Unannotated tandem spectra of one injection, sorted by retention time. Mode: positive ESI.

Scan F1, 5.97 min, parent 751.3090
437.1931 (100), 438.1976 (30), 439.1964 (11), 184.0728 (9), 337.0994 (6), 338.1045 (5), 361.2695 (5), 377.2421 (4), 269.2311 (4), 335.2230 (4), 667.0930 (4), 182.0857 (4), 451.8458 (4), 280.1492 (3), 151.9924 (3), 272.8080 (3), 334.8264 (3), 440.4043 (3)

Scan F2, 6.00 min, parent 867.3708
453.1664 (100), 454.1700 (30), 455.1711 (14), 437.1866 (5), 453.2263 (3), 456.1730 (3), 452.1659 (2)

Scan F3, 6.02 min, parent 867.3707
453.1659 (100), 454.1682 (30), 455.1689 (13), 456.1638 (7), 313.2754 (6), 454.2932 (5), 437.1935 (5), 315.2882 (3), 500.1985 (3), 521.6078 (3), 159.1058 (3), 456.9264 (3), 120.0842 (3), 104.1077 (2), 119.0842 (2), 689.4994 (2), 692.2582 (2), 277.1030 (2)

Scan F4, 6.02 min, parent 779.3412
437.1932 (100), 365.1392 (34), 438.1957 (33), 439.1900 (16), 366.1394 (13), 367.3720 (11), 184.0718 (9), 119.0870 (9), 346.3307 (7), 349.1889 (7), 110.0705 (7), 470.3408 (7), 613.1630 (7), 298.1642 (7), 429.3854 (7), 568.7505 (7), 163.0761 (7), 438.2358 (6)

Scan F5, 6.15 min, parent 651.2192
337.1022 (100), 338.1055 (20), 438.2061 (12), 339.0997 (8), 80.0779 (7), 159.0975 (7), 473.1904 (7), 235.1653 (7), 184.0681 (7), 335.2123 (7), 339.2828 (6), 445.3956 (6), 99.0435 (6), 104.1073 (6), 313.1496 (6), 339.1253 (6), 194.1241 (6), 443.1874 (6)

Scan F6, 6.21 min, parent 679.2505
365.1356 (100), 337.1026 (44), 366.1393 (22), 338.1065 (17), 367.2424 (4), 184.0703 (4), 282.2863 (4), 469.0488 (4), 264.2768 (4), 298.1542 (4), 300.0864 (3), 538.5020 (3), 157.0556 (3), 339.6930 (3), 399.2178 (3), 365.1990 (3), 621.2424 (3), 339.1305 (3)

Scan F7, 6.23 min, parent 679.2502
365.1348 (100), 337.1031 (59), 366.1390 (22), 338.1046 (14), 184.0741 (6), 339.1130 (6), 109.0988 (5), 538.5281 (4), 186.0720 (4), 315.1544 (4), 336.2249 (3), 258.1148 (3), 448.2867 (3), 556.6791 (3), 133.0844 (3), 156.1377 (3), 367.2589 (3), 226.1656 (3)

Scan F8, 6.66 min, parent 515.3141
459.2460 (100), 104.1078 (90), 133.0859 (23), 143.0165 (17), 258.2727 (17), 515.3098 (16), 478.2645 (14), 478.3284 (14), 460.2376 (13), 231.0343 (12), 373.2562 (11), 304.2846 (11), 267.2611 (11), 339.2237 (11), 459.9610 (11), 206.0877 (10), 448.0714 (10), 460.2655 (10)

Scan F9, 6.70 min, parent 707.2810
184.0719 (100), 365.1350 (70), 366.1356 (11), 185.0741 (11), 367.1344 (7), 366.2382 (7), 563.5057 (6), 98.9840 (6), 522.3525 (6), 279.2746 (5), 364.2871 (5), 564.5300 (5), 565.5375 (5), 476.2134 (4), 254.1441 (4), 430.1064 (4), 485.2676 (4), 670.4340 (4)

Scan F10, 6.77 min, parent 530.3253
389.2986 (100), 104.1080 (74), 184.0715 (38), 390.3029 (37), 83.9861 (23), 471.2871 (21), 241.1625 (21), 270.2083 (20), 325.6506 (19), 469.2979 (19), 473.2696 (19), 142.0287 (18), 158.0910 (18), 273.2217 (18), 285.0648 (18), 91.0587 (17), 147.1148 (17), 359.2001 (17)

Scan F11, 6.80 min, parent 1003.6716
522.3557 (100), 523.3577 (34), 482.3593 (16), 366.1318 (14), 365.1364 (11), 726.5708 (11), 524.3604 (11), 526.2718 (10), 340.2938 (9), 482.3320 (9), 522.4208 (9), 607.5740 (9), 492.1968 (8), 979.4970 (8), 194.0187 (8), 367.1481 (8), 355.3900 (8), 691.5471 (8)

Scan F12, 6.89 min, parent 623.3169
321.2365 (100), 623.3218 (100), 283.0182 (83), 365.1337 (82), 443.2503 (73), 341.3054 (67), 322.2444 (58), 357.0521 (34), 203.0499 (31), 284.2874 (29), 184.0679 (27), 310.3071 (27), 176.9933 (26), 381.2961 (26), 311.3128 (21), 116.0733 (21), 540.0071 (20), 351.2953 (20)

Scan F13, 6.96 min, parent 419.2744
419.2769 (100), 149.0189 (27), 313.2091 (24), 339.2189 (20), 98.1355 (19), 207.0707 (18), 293.1265 (17), 147.1184 (16), 104.1074 (15), 173.1293 (14), 265.2793 (14), 293.1635 (14), 127.0843 (14), 119.0892 (14), 134.0295 (14), 155.0069 (14), 254.1663 (13), 402.2936 (13)

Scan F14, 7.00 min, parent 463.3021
294.3137 (100), 463.3019 (90), 312.3242 (28), 292.2986 (16), 98.9881 (14), 115.0879 (14), 241.0330 (13), 155.0056 (13), 217.1978 (13), 448.5136 (12), 232.0720 (12), 184.0793 (11), 166.1161 (11), 142.0962 (10), 295.3322 (10), 393.1911 (10), 205.0845 (10), 245.0027 (10)

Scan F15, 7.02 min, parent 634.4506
133.0851 (100), 177.1113 (99), 291.2296 (65), 335.1258 (45), 247.2051 (43), 184.0743 (36), 270.3083 (35), 209.1160 (34), 147.0765 (30), 331.2097 (23), 319.2201 (22), 257.1766 (22), 292.2365 (22), 211.1288 (21), 525.1757 (20), 352.3089 (20), 320.2530 (19), 135.0833 (18)

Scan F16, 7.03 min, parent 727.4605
339.2874 (100), 184.0718 (76), 727.4603 (73), 392.2939 (48), 338.2756 (24), 585.5193 (20), 589.5521 (19), 337.2748 (14), 307.2947 (13), 339.3408 (13), 390.2864 (12), 569.0874 (12), 204.0866 (11), 179.1816 (11), 265.2549 (10), 246.2271 (10), 109.1030 (9), 153.1219 (9)

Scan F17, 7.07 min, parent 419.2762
419.2746 (100), 293.1360 (14), 149.0224 (13), 184.0714 (11), 137.0474 (10), 290.2845 (9), 323.1448 (9), 114.0958 (9), 138.0522 (9), 287.6892 (9), 260.2174 (9), 79.9392 (8), 292.1299 (8), 194.9892 (8), 251.1049 (8), 321.2429 (8), 321.1609 (8), 131.0318 (8)

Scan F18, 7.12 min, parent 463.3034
463.3031 (100), 294.3148 (22), 392.2914 (6), 184.0715 (5), 312.3235 (5), 378.1918 (4), 215.0850 (3), 127.0336 (3), 156.0794 (2), 337.1629 (2), 320.2941 (2), 341.1712 (2), 392.4036 (2), 132.0989 (2), 137.0427 (2), 337.2091 (2), 101.9127 (2), 213.1623 (2)

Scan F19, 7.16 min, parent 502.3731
461.2630 (100), 341.3029 (67), 121.0650 (55), 133.0858 (49), 247.2031 (37), 184.0714 (35), 165.0869 (33), 443.2512 (30), 120.9650 (26), 122.0647 (25), 145.9959 (24), 434.2238 (19), 176.9963 (19), 209.1186 (19), 205.0846 (18), 291.2311 (18), 383.2311 (16), 444.2843 (16)

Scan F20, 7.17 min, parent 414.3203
121.0648 (100), 129.0919 (57), 247.2020 (43), 165.0855 (29), 180.9501 (25), 321.2090 (24), 124.9972 (24), 184.0713 (21), 271.1631 (16), 123.0739 (16), 270.1256 (16), 254.1538 (15), 147.0787 (15), 122.0679 (14), 190.1040 (14), 297.2735 (14), 341.2381 (14), 341.3020 (14)

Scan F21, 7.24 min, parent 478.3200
478.3214 (100), 339.2911 (12), 434.2187 (12), 282.1725 (10), 341.3058 (10), 110.0748 (10), 421.1947 (9), 176.0633 (9), 335.2740 (9), 410.6702 (9), 253.2229 (9), 381.2839 (9), 434.2869 (9), 359.1816 (9), 177.0565 (9), 173.1333 (8), 184.0670 (8), 121.0949 (8)

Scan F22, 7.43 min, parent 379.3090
379.3087 (100), 184.0695 (16), 377.3423 (14), 225.0459 (11), 97.0673 (11), 179.0592 (11), 188.1549 (10), 355.2254 (10), 339.1582 (10), 133.0991 (10), 195.0891 (10), 204.1804 (10), 123.1136 (10), 155.0739 (10), 314.2171 (10), 295.1036 (9), 166.0931 (9), 311.1861 (9)

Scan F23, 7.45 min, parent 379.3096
379.3108 (100), 321.2313 (16), 373.2212 (14), 357.2442 (12), 313.2024 (12), 119.0866 (11), 182.0831 (11), 361.2116 (11), 125.0823 (10), 127.0665 (10), 343.8975 (10), 356.2142 (10), 360.3658 (10), 338.2437 (10), 355.2234 (10), 184.0735 (10), 201.1750 (10), 220.0580 (10)

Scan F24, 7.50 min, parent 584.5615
286.3081 (100), 287.3132 (47), 435.3152 (25), 362.1530 (19), 264.2704 (16), 273.0087 (16), 109.0968 (16), 300.2725 (15), 241.9786 (14), 391.1839 (14), 133.0832 (14), 179.0673 (13), 311.1442 (13), 123.1159 (13), 300.2208 (13), 495.2321 (13), 258.2810 (12), 267.2681 (12)

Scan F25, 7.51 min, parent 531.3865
531.3864 (100), 473.2996 (15), 155.0095 (14), 489.2873 (11), 474.2958 (10), 471.2804 (10), 277.2289 (9), 104.1099 (9), 490.2955 (8), 293.2181 (8), 321.2341 (8), 197.0710 (7), 206.0537 (7), 119.0908 (7), 257.1702 (6), 433.1341 (6), 261.1834 (6), 464.4746 (6)

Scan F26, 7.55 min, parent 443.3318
443.3368 (100), 124.9998 (14), 238.1282 (9), 107.0508 (8), 228.1997 (8), 228.1467 (8), 265.2435 (8), 320.3451 (8), 286.3079 (8), 93.0708 (8), 159.0171 (8), 168.0740 (7), 257.1476 (7), 401.1578 (7), 352.3832 (7), 184.0693 (7), 422.3292 (7), 135.1086 (7)

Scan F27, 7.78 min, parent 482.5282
482.5284 (100), 258.2794 (30), 223.0612 (30), 480.4120 (28), 341.3057 (27), 299.0552 (26), 255.2922 (24), 225.0442 (24), 109.1091 (22), 332.7235 (19), 181.0811 (17), 340.2887 (17), 398.3362 (16), 224.0668 (16), 199.0488 (16), 240.0772 (16), 341.3508 (15), 311.3297 (15)

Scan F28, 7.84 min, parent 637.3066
581.2448 (100), 637.3057 (55), 525.1802 (46), 184.0718 (43), 393.0868 (28), 582.2469 (23), 526.1787 (20), 583.2501 (19), 168.1077 (17), 261.1512 (17), 121.0709 (16), 242.2846 (16), 340.1400 (16), 239.0425 (16), 296.2623 (15), 303.1174 (15), 393.1953 (15), 241.0423 (15)

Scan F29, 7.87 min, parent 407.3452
184.0718 (100), 264.2678 (40), 195.1217 (11), 185.0763 (10), 124.9989 (9), 365.2427 (8), 265.2703 (7), 232.0753 (7), 186.0748 (6), 253.1598 (6), 262.2480 (6), 299.1883 (6), 213.1042 (6), 181.1214 (5), 405.3007 (5), 349.2014 (5), 385.2772 (5), 390.4096 (5)

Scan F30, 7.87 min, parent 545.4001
545.4028 (100), 184.0750 (16), 119.0860 (15), 120.9650 (12), 242.2786 (11), 430.2967 (10), 317.2436 (10), 340.2172 (10), 261.1835 (10), 264.2768 (10), 286.3119 (10), 224.0630 (10), 323.2234 (10), 343.2010 (9), 263.1276 (9), 265.1792 (9), 339.2086 (9), 391.2502 (9)

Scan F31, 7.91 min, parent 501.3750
501.3769 (100), 184.0731 (17), 129.0907 (12), 303.2798 (12), 243.2198 (11), 155.1405 (11), 480.4406 (11), 286.3060 (10), 111.0906 (9), 230.2404 (9), 395.0774 (9), 225.0934 (9), 258.2710 (9), 499.3405 (9), 136.1249 (9), 499.4455 (9), 254.2799 (9), 309.0398 (9)

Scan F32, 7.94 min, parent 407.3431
184.0721 (100), 407.3391 (84), 264.2686 (56), 405.3320 (15), 195.1208 (13), 124.9988 (11), 185.0759 (9), 133.0854 (8), 290.6807 (7), 134.0939 (7), 246.1522 (6), 224.1729 (6), 334.2446 (6), 142.1602 (6), 337.2043 (6), 170.1603 (6), 385.2806 (6), 336.1663 (6)

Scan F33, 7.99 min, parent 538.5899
538.5880 (100), 264.2624 (15), 520.5894 (12), 283.2825 (11), 286.3150 (11), 339.2200 (11), 352.3869 (10), 124.0172 (9), 479.4028 (9), 492.4347 (9), 282.3132 (9), 149.0195 (9), 268.2988 (9), 421.2188 (8), 139.1097 (8), 536.4550 (8), 282.2724 (8), 205.1271 (8)

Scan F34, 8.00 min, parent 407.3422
407.3400 (100), 184.0721 (68), 264.2669 (22), 265.2712 (18), 185.0712 (11), 124.9996 (7), 340.2204 (6), 337.2036 (6), 95.0845 (4), 133.0838 (4), 182.0883 (4), 313.2020 (4), 391.3091 (4), 104.1048 (4), 390.4124 (4), 249.1177 (4), 251.1613 (4), 327.2993 (4)

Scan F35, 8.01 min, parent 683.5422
353.2644 (100), 354.2631 (25), 351.2460 (16), 286.3148 (13), 252.2683 (12), 351.2814 (11), 337.2167 (10), 353.2198 (10), 204.0808 (10), 496.3910 (10), 379.2562 (9), 264.2717 (9), 138.0590 (9), 175.1018 (9), 284.3035 (8), 428.3397 (8), 109.1029 (8), 319.2107 (8)

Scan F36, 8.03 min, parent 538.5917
538.5912 (100), 521.5862 (12), 286.3132 (11), 264.2675 (10), 520.5803 (10), 282.3105 (9), 184.0749 (8), 119.0952 (8), 197.1268 (7), 283.3184 (7), 149.0260 (7), 282.2888 (7), 477.3619 (7), 447.4031 (7), 283.2823 (6), 149.1289 (6), 109.1009 (6), 139.0888 (6)

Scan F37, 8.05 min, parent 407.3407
407.3408 (100), 184.0720 (37), 264.2666 (15), 265.2688 (8), 124.9996 (6), 202.1712 (3), 379.4090 (3), 185.0746 (3), 137.1007 (2), 334.2772 (2), 170.0981 (2), 182.0856 (2), 136.9332 (2), 107.0467 (2), 176.1424 (2), 251.0857 (2), 98.9861 (2), 235.1590 (2)

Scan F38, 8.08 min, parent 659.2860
659.2862 (100), 184.0723 (18), 361.2089 (17), 502.4961 (15), 643.1794 (15), 343.1851 (14), 379.2891 (14), 205.2012 (13), 521.5079 (12), 263.1982 (12), 516.3816 (11), 323.1823 (11), 351.2409 (11), 164.1058 (11), 416.1887 (11), 282.2863 (10), 325.2705 (10), 139.0746 (10)

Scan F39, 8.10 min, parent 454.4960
454.4970 (100), 184.0716 (26), 436.4901 (25), 254.2824 (23), 304.2016 (17), 185.0726 (17), 230.2422 (17), 158.1060 (17), 381.3304 (16), 366.3373 (16), 177.1623 (16), 230.2737 (16), 272.1091 (16), 438.3292 (15), 258.2754 (15), 437.4807 (14), 136.9279 (14), 409.2975 (14)

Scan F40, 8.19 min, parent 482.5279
482.5280 (100), 254.2807 (31), 258.2776 (13), 464.5162 (11), 121.1036 (9), 286.3048 (8), 259.2821 (8), 184.0733 (8), 255.2858 (7), 480.4788 (6), 200.1666 (6), 161.0339 (6), 369.3301 (6), 165.0724 (5), 96.1041 (5), 125.0977 (5), 127.1291 (5), 211.1641 (5)

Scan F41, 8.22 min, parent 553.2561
553.2567 (100), 225.0488 (12), 184.0727 (11), 264.2656 (11), 355.0720 (10), 272.3026 (9), 140.1433 (8), 281.6952 (7), 119.0891 (7), 139.1473 (7), 166.0854 (7), 142.0252 (7), 223.0670 (7), 195.1390 (7), 231.0436 (7), 111.1179 (7), 551.6357 (6), 287.2306 (6)

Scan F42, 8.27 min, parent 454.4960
454.4963 (100), 436.4917 (19), 255.2865 (18), 230.2551 (17), 254.2820 (16), 226.2514 (14), 375.3874 (12), 121.0993 (11), 139.1146 (11), 191.1086 (11), 105.0693 (10), 199.2257 (10), 452.3509 (10), 200.1386 (10), 246.1711 (10), 109.1009 (10), 130.0619 (10), 142.0253 (10)

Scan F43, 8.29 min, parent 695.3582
581.2442 (100), 637.3049 (92), 184.0707 (75), 638.3098 (48), 659.2794 (28), 582.2418 (19), 313.2812 (15), 185.0741 (14), 551.5141 (13), 284.2938 (12), 338.2802 (12), 109.0283 (11), 619.4806 (11), 599.5068 (11), 189.1570 (10), 121.1037 (9), 133.1060 (9), 256.2626 (9)

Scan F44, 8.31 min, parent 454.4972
454.4979 (100), 254.2851 (31), 226.2559 (27), 258.2808 (19), 436.4754 (19), 184.0725 (17), 177.1306 (12), 189.1432 (12), 198.2196 (12), 91.0588 (11), 145.0690 (11), 201.0339 (11), 105.0754 (11), 352.3891 (11), 155.0144 (10), 230.2533 (10), 299.2535 (10), 413.2743 (10)

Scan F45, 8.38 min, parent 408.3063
184.0718 (100), 264.2647 (38), 265.2722 (34), 185.0734 (19), 339.2171 (15), 406.4316 (12), 221.0648 (10), 130.1573 (10), 181.0279 (10), 142.0159 (10), 236.0656 (10), 313.2042 (10), 98.1022 (9), 122.0595 (9), 150.0931 (9), 169.1585 (9), 262.2517 (9), 333.3226 (9)

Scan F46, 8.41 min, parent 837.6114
184.0719 (100), 361.2744 (15), 185.0767 (15), 835.6660 (8), 776.6021 (7), 777.5312 (7), 837.6045 (6), 834.7028 (5), 833.6523 (4), 93.0749 (4), 777.5988 (4), 652.6087 (4), 483.5390 (4), 363.2872 (4), 186.0762 (4), 389.3010 (4), 125.1357 (4), 204.0825 (4)

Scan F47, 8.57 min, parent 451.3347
226.2489 (100), 230.2464 (66), 433.3140 (56), 254.2823 (53), 184.0720 (48), 408.1724 (48), 323.2233 (47), 147.1161 (43), 276.2005 (40), 407.4156 (40), 125.1333 (39), 391.3165 (39), 98.0982 (38), 173.1320 (38), 197.1854 (38), 405.3178 (38), 448.4296 (37), 258.2790 (36)

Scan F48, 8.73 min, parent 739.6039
184.0724 (100), 381.2983 (45), 185.0754 (23), 186.0746 (9), 383.2936 (7), 537.5211 (7), 382.2987 (6), 286.3044 (5), 683.5013 (5), 684.4962 (4), 736.5809 (4), 314.2899 (4), 557.5043 (4), 501.4349 (4), 737.6164 (4), 139.1449 (4), 221.2269 (4), 379.2715 (3)

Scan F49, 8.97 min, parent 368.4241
368.4238 (100), 184.0745 (15), 109.1022 (11), 366.3146 (10), 366.4062 (9), 366.2769 (9), 223.2009 (8), 264.2598 (8), 179.1392 (8), 321.0970 (8), 275.1181 (8), 165.1722 (8), 183.1147 (8), 95.0877 (8), 173.1295 (7), 227.1743 (7), 240.2839 (7), 133.1107 (7)

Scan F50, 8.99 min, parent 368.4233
368.4247 (100), 184.0887 (12), 244.2536 (9), 165.0930 (9), 163.1473 (9), 334.3358 (8), 133.1015 (8), 232.0995 (8), 272.2861 (7), 137.1335 (7), 184.0698 (7), 167.0399 (7), 159.1176 (7), 329.1653 (7), 99.0811 (7), 278.1864 (7), 118.0843 (6), 116.1032 (6)

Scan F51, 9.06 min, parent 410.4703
410.4709 (100), 184.0739 (32), 264.2677 (21), 265.2689 (17), 185.0765 (12), 125.0933 (8), 408.3670 (8), 137.1032 (7), 214.2468 (7), 107.0818 (7), 289.1712 (7), 380.3181 (7), 303.3113 (7), 364.3427 (7), 247.2014 (6), 125.0000 (6), 171.0874 (6), 338.2875 (6)

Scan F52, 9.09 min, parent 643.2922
643.2957 (100), 264.2637 (15), 204.0980 (12), 175.1230 (9), 247.2514 (8), 134.0664 (8), 636.3267 (8), 156.1078 (8), 349.1891 (7), 144.1200 (7), 184.0654 (7), 195.0974 (7), 317.1443 (7), 177.0830 (7), 355.2779 (7), 240.2313 (7), 640.3446 (7), 641.1447 (7)

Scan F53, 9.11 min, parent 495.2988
495.2962 (100), 254.2489 (18), 493.3642 (16), 493.4074 (16), 433.3256 (16), 169.1325 (11), 492.4397 (11), 452.3996 (10), 479.5367 (10), 492.4033 (10), 437.1813 (10), 478.5349 (10), 364.3578 (10), 135.1318 (9), 240.2653 (9), 272.2600 (9), 137.1334 (9), 354.3304 (9)

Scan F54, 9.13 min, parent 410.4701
410.4700 (100), 184.0706 (24), 264.2656 (17), 109.1000 (16), 124.9996 (12), 115.0879 (10), 185.0727 (10), 161.0819 (9), 147.1208 (9), 243.2851 (9), 125.0666 (9), 186.0746 (9), 365.3032 (9), 175.1071 (8), 394.4023 (8), 207.0965 (8), 266.1900 (8), 166.0649 (8)

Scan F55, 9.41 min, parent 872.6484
184.0715 (100), 872.6453 (23), 522.5978 (14), 482.5320 (11), 185.0745 (10), 523.6022 (8), 814.6455 (7), 146.9859 (7), 813.5822 (7), 269.2320 (6), 287.3116 (6), 814.5536 (6), 870.6956 (6), 814.5912 (6), 173.1373 (6), 306.2195 (6), 694.7402 (5), 871.0762 (5)

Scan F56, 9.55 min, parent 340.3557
340.3564 (100), 184.0724 (21), 107.0858 (20), 101.9829 (14), 124.9199 (14), 95.0838 (13), 209.1153 (13), 101.0596 (12), 310.3134 (12), 226.0609 (12), 135.1225 (12), 338.2800 (11), 264.1118 (11), 338.3385 (11), 257.0809 (11), 195.1362 (11), 243.1362 (10), 200.0541 (10)

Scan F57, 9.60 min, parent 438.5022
438.5033 (100), 436.4879 (13), 123.1158 (12), 109.1014 (11), 139.1123 (7), 401.3137 (7), 315.2426 (7), 161.1333 (6), 241.1968 (6), 149.0634 (6), 196.0733 (6), 217.1189 (6), 299.2777 (6), 315.1662 (6), 244.2629 (5), 423.4254 (5), 132.1032 (5), 163.1499 (5)

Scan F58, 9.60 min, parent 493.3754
433.3209 (100), 451.3338 (71), 405.3240 (55), 452.3294 (24), 396.3801 (21), 406.3283 (21), 453.3378 (20), 493.3726 (15), 407.3255 (13), 433.3680 (12), 434.3179 (12), 204.8542 (11), 96.0905 (11), 255.2453 (11), 491.3749 (11), 407.3977 (10), 367.1332 (9), 298.3190 (9)

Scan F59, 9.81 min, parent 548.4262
282.2772 (100), 548.4290 (56), 283.2791 (52), 489.3936 (34), 508.5433 (32), 492.5466 (30), 487.3744 (26), 427.3518 (17), 419.2423 (14), 220.1198 (13), 151.1590 (12), 490.4062 (12), 520.5735 (12), 268.3005 (12), 429.3640 (11), 251.0481 (11), 397.4085 (11), 285.2900 (10)

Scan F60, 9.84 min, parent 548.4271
548.4238 (100), 282.2755 (88), 492.5452 (45), 284.2561 (43), 283.2812 (34), 268.3034 (34), 489.3885 (32), 508.5436 (31), 487.3804 (30), 419.2347 (28), 488.3706 (24), 268.2731 (18), 363.1680 (18), 338.1741 (18), 109.1043 (17), 490.3968 (17), 488.4102 (17), 405.3058 (17)

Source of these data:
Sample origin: Homo sapiens
Acquired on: maXis
Study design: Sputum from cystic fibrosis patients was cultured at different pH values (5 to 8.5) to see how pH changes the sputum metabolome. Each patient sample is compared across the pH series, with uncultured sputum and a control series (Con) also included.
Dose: pH 7
Material: cystic fibrosis sputum
Treatment: culture in medium at set pH
Clinical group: cystic fibrosis
Title: WinCF pH Experiment Dec 2015
Accession: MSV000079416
